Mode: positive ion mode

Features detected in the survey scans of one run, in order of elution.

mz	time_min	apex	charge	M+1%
217.104	10.01	1.3e4	-	-
359.241	10.01	6.6e3	-	-
109.075	10.01	6.5e3	-	-
781.552	10.01	3.5e3	-	-
229.142	10.01	1.1e4	-	-
149.082	10.01	5.3e3	-	-
806.562	10.03	3.6e3	-	-
236.073	10.03	5.2e3	-	-
220.023	10.04	5.6e3	-	-
248.055	10.04	3.7e3	-	-
163.099	10.04	3.7e3	-	-
279.092	10.05	1.1e4	-	-
236.070	10.06	5.7e3	-	-
488.357	10.11	5.4e3	-	-
450.290	10.14	3.8e3	-	-
558.484	10.15	2.3e4	1	34
518.494	10.16	1.4e4	1	35
492.477	10.16	6.0e3	1	32
236.070	10.19	5.6e3	-	-
220.023	10.21	5.9e3	-	-
806.566	10.21	3.4e3	-	-
445.366	10.22	5.6e3	1	33
236.073	10.24	5.5e3	-	-
359.241	10.28	4.7e3	1	20
220.023	10.40	5.0e3	-	-
247.167	10.41	3.5e3	-	-
229.142	10.43	8.4e3	-	-
236.070	10.43	5.5e3	-	-
279.092	10.45	8.7e3	-	-
220.026	10.48	5.6e3	1	17
164.117	10.49	3.7e3	-	-
216.918	10.50	2.9e4	-	-
370.356	10.50	1.2e4	-	-
141.000	10.50	1.1e4	-	-
338.341	10.50	9.7e3	-	-
280.097	10.50	8.7e3	-	-
310.310	10.50	8.4e3	-	-
393.206	10.50	7.8e3	-	-
167.994	10.50	7.8e3	-	-
111.091	10.51	1.5e4	1	9
138.102	10.51	9.6e3	-	-
150.102	10.51	7.4e3	-	-
768.584	10.52	4.7e3	-	-
406.330	10.52	3.7e3	-	-
97.076	10.53	8.9e3	-	-
102.128	10.56	2.9e4	1	7
185.114	10.56	8.9e3	-	-
236.070	10.57	1.2e4	-	-
488.358	10.57	4.7e3	1	32
149.931	10.58	1.2e4	-	-
229.142	10.58	1.2e4	-	-
301.073	10.58	7.7e3	-	-
326.876	10.58	6.8e3	-	-
316.926	10.58	3.8e3	-	-
337.103	10.58	3.5e3	-	-
669.417	10.58	2.9e4	1	28
106.059	10.58	2.6e4	-	-
361.235	10.58	2.0e4	-	-
359.240	10.58	1.6e4	1	17
121.966	10.58	1.5e4	-	-
713.441	10.58	1.2e4	1	35
532.384	10.58	8.2e3	1	28
123.963	10.58	7.0e3	-	-
218.148	10.58	6.8e3	-	-
425.217	10.58	5.9e3	-	-
254.138	10.58	5.7e3	-	-
204.122	10.58	5.0e3	-	-
447.902	10.58	4.6e3	-	-
191.128	10.58	3.8e3	-	-
158.963	10.59	2.9e4	-	-
165.112	10.59	2.9e4	-	-
217.104	10.59	1.4e4	-	-
148.086	10.59	1.2e4	-	-
576.410	10.59	8.9e3	-	-
189.113	10.59	7.2e3	-	-
610.183	10.59	5.3e3	-	-
162.102	10.59	5.0e3	-	-
207.124	10.59	5.0e3	-	-
190.107	10.59	4.2e3	-	-
846.522	10.59	3.0e4	-	-
821.520	10.59	2.2e4	-	-
880.581	10.59	9.3e3	-	-
231.138	10.59	9.2e3	-	-
904.599	10.59	8.5e3	-	-
871.513	10.59	5.4e3	-	-
213.113	10.59	4.3e3	-	-
797.518	10.60	2.7e4	-	-
741.537	10.60	2.7e4	-	-
858.588	10.60	1.8e4	-	-
721.474	10.60	1.8e4	-	-
723.493	10.60	1.5e4	-	-
818.591	10.60	1.2e4	-	-
309.087	10.60	1.1e4	-	-
709.584	10.60	6.8e3	-	-
273.917	10.60	3.0e4	-	-
842.519	10.60	3.0e4	-	-
494.810	10.60	2.1e4	-	-
385.903	10.60	2.0e4	-	-
751.050	10.60	2.0e4	-	-
362.238	10.60	1.8e4	-	-
779.053	10.60	1.7e4	-	-
791.050	10.60	1.6e4	-	-
792.053	10.60	1.6e4	-	-
703.844	10.60	1.5e4	-	-
257.939	10.60	1.5e4	-	-
776.553	10.60	1.4e4	-	-
423.767	10.60	1.4e4	2	45
778.048	10.60	1.3e4	-	-
403.772	10.60	1.3e4	-	-
423.262	10.60	1.2e4	-	-
218.911	10.60	1.2e4	-	-
894.535	10.60	1.1e4	-	-
690.553	10.60	1.1e4	-	-
234.883	10.60	1.0e4	-	-
199.950	10.60	9.4e3	-	-
866.512	10.60	9.2e3	-	-
800.520	10.60	8.7e3	-	-
784.065	10.60	8.5e3	-	-
344.300	10.60	7.7e3	-	-
845.536	10.60	7.6e3	-	-
738.526	10.60	6.7e3	-	-
794.075	10.60	6.6e3	-	-
476.316	10.61	3.0e4	-	-
463.739	10.61	2.7e4	2	49
321.210	10.61	2.6e4	-	-
689.558	10.61	2.6e4	-	-
381.742	10.61	2.5e4	2	27
763.608	10.61	2.5e4	-	-
405.789	10.61	2.4e4	2	50
380.267	10.61	2.0e4	2	45
464.746	10.61	1.9e4	-	-
404.786	10.61	1.9e4	2	41
771.613	10.61	1.8e4	-	-
364.260	10.61	1.7e4	-	-
800.627	10.61	1.7e4	-	-
743.589	10.61	1.6e4	-	-
601.521	10.61	1.4e4	-	-
594.486	10.61	1.4e4	-	-
143.980	10.61	1.4e4	-	-
331.845	10.61	1.3e4	-	-
394.749	10.61	1.3e4	-	-
372.750	10.61	1.2e4	-	-
361.272	10.61	1.2e4	-	-
735.587	10.61	1.2e4	-	-
716.515	10.61	1.1e4	-	-
409.754	10.61	1.1e4	-	-
765.055	10.61	1.1e4	-	-
797.623	10.61	1.0e4	-	-
385.276	10.61	1.0e4	-	-
343.790	10.61	9.7e3	-	-
293.176	10.61	9.7e3	-	-
450.734	10.61	9.6e3	-	-
336.223	10.61	9.2e3	-	-
414.794	10.61	9.2e3	-	-
346.259	10.61	9.1e3	-	-
722.508	10.61	8.8e3	-	-
450.296	10.61	8.8e3	-	-
475.738	10.61	8.8e3	-	-
544.342	10.61	8.7e3	-	-
427.321	10.61	8.5e3	-	-
786.067	10.61	7.7e3	-	-
701.553	10.61	7.7e3	-	-
360.221	10.61	7.0e3	-	-
859.614	10.61	6.9e3	1	85
345.209	10.61	6.6e3	-	-
437.787	10.61	6.3e3	-	-
334.204	10.61	6.3e3	-	-
890.522	10.61	5.7e3	-	-
262.859	10.61	5.3e3	-	-
522.359	10.61	5.3e3	-	-
432.280	10.61	4.4e3	-	-
462.827	10.61	4.2e3	-	-
865.515	10.61	4.1e3	-	-
247.891	10.61	2.9e4	-	-
603.533	10.61	2.8e4	1	41
605.551	10.61	2.2e4	1	45
577.516	10.61	1.9e4	1	37
379.255	10.61	1.8e4	-	-
335.165	10.61	1.6e4	-	-
347.817	10.61	1.5e4	-	-
242.913	10.61	1.3e4	-	-
370.748	10.61	1.1e4	-	-
490.816	10.61	9.9e3	-	-
599.502	10.61	9.9e3	1	49
625.514	10.61	7.6e3	-	-
492.344	10.61	7.2e3	-	-
404.286	10.61	6.9e3	-	-
408.791	10.61	6.9e3	-	-
173.929	10.61	6.3e3	-	-
549.484	10.61	6.2e3	-	-
370.249	10.61	6.0e3	-	-
926.503	10.61	5.4e3	-	-
480.722	10.61	4.8e3	-	-
312.918	10.61	4.6e3	-	-
925.503	10.61	4.2e3	-	-
287.889	10.62	2.5e4	-	-
476.309	10.62	2.4e4	-	-
100.955	10.62	2.2e4	-	-
627.534	10.62	1.7e4	1	45
575.501	10.62	1.5e4	1	55
